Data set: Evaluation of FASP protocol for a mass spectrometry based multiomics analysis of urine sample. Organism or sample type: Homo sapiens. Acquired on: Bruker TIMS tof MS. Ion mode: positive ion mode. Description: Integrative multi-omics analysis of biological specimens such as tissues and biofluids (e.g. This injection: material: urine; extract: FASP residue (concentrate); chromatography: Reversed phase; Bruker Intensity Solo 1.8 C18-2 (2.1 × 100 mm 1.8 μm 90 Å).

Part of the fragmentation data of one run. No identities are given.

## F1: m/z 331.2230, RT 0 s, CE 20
57.070 [634]
71.957 [585]
102.946 [573]
111.011 [378]
120.960 [744]
130.978 [415]
160.909 [1000]
167.920 [524]
178.940 [561]
183.911 [390]
198.932 [402]
230.861 [342]
293.083 [305]
331.220 [439]

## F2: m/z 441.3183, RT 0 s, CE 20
45.034 [1000]
57.071 [278]
107.047 [454]
121.064 [247]
166.095 [876]
234.861 [567]
244.924 [412]
304.982 [351]
315.183 [340]
407.092 [93]

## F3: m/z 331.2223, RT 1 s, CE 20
43.055 [809]
55.054 [662]
55.935 [1000]
61.064 [926]
81.071 [529]
131.003 [721]
150.916 [529]
168.924 [441]
174.034 [647]
188.932 [456]
196.963 [323]
206.993 [765]
209.003 [588]
331.223 [397]

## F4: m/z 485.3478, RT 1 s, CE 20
89.058 [1000]
219.890 [310]
243.847 [638]
271.828 [155]
327.910 [155]
361.058 [379]
384.857 [862]
469.285 [155]

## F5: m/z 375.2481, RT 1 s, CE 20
114.996 [174]
148.929 [170]
154.925 [178]
192.926 [183]
213.870 [213]
222.854 [100]
257.758 [39]
375.252 [1000]

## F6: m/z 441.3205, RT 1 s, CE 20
45.034 [951]
46.040 [436]
57.068 [1000]
57.077 [386]
60.006 [188]
121.061 [406]
182.836 [218]
201.164 [287]
247.204 [505]
291.227 [416]
315.179 [951]
347.907 [416]
424.856 [456]

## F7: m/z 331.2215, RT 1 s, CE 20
43.057 [969]
55.933 [861]
56.963 [1000]
57.077 [769]
72.937 [539]
85.101 [708]
102.947 [600]
115.956 [692]
148.994 [508]
166.900 [692]
166.959 [600]
174.032 [631]
198.928 [400]
241.954 [631]

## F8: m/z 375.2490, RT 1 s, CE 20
198.930 [139]
220.097 [39]
250.051 [91]
254.734 [39]
292.892 [148]
303.959 [252]
375.250 [1000]

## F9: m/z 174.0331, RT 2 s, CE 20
56.964 [1000]
137.466 [205]

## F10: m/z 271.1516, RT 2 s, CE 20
55.934 [912]
62.919 [265]
132.902 [882]
133.104 [882]
194.942 [1000]
242.886 [265]

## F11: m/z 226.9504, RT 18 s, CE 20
45.033 [438]
48.920 [123]
53.039 [329]
55.052 [1000]
76.708 [123]
78.780 [123]
102.465 [123]
154.645 [123]

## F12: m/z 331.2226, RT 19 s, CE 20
55.935 [708]
55.940 [785]
135.005 [477]
141.164 [415]
145.965 [677]
331.223 [1000]

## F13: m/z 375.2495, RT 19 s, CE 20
113.106 [82]
135.874 [28]
158.965 [108]
332.400 [28]
375.251 [1000]

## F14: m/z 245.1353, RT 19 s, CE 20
138.964 [703]
245.134 [1000]

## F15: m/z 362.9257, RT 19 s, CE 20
42.923 [250]
158.963 [1000]
275.015 [250]
280.921 [250]
291.059 [472]

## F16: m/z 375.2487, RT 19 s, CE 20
51.748 [51]
118.703 [171]
305.421 [51]
375.248 [1000]

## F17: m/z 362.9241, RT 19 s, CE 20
42.904 [214]
90.976 [1000]
93.001 [214]
161.075 [428]
207.237 [214]
295.956 [881]
329.289 [214]

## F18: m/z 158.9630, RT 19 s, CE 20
76.168 [1000]
141.355 [1000]

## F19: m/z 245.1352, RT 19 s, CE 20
213.827 [155]
245.135 [1000]

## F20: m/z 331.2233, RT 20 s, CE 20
55.934 [488]
57.035 [345]
57.070 [1000]
60.053 [101]
67.057 [232]
70.960 [173]
112.970 [185]
129.969 [244]
132.901 [298]
133.912 [149]
147.981 [333]
250.935 [173]
277.106 [131]
331.220 [512]

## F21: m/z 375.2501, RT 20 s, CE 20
90.975 [604]
200.823 [89]
226.837 [297]
241.895 [376]
242.933 [89]
375.255 [1000]

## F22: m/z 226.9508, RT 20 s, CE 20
46.036 [1000]
121.512 [132]
137.090 [132]
209.874 [132]

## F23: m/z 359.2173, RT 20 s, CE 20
57.070 [1000]
190.912 [812]
191.836 [188]
359.216 [312]

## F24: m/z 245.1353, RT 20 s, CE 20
222.885 [344]
226.250 [1000]
237.879 [594]

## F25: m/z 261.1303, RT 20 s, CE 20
84.960 [1000]
102.933 [118]
181.974 [118]
220.027 [118]

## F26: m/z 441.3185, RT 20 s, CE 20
45.034 [814]
71.089 [671]
92.057 [914]
115.102 [129]
121.062 [543]
123.080 [529]
131.003 [571]
165.086 [643]
166.915 [129]
193.123 [386]
228.153 [571]
291.229 [243]
315.177 [628]
316.073 [1000]

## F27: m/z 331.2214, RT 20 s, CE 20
55.933 [424]
57.071 [1000]
130.977 [447]
137.131 [282]
150.913 [282]
192.969 [329]
198.930 [553]
234.948 [388]
240.265 [694]
253.880 [118]

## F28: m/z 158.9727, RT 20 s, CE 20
56.943 [1000]

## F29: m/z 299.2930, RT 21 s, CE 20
41.038 [864]
57.069 [1000]
70.959 [525]
71.086 [508]
73.031 [881]
123.073 [153]
211.941 [915]
221.964 [491]
238.965 [254]
299.297 [508]

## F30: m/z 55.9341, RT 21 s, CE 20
55.933 [1000]
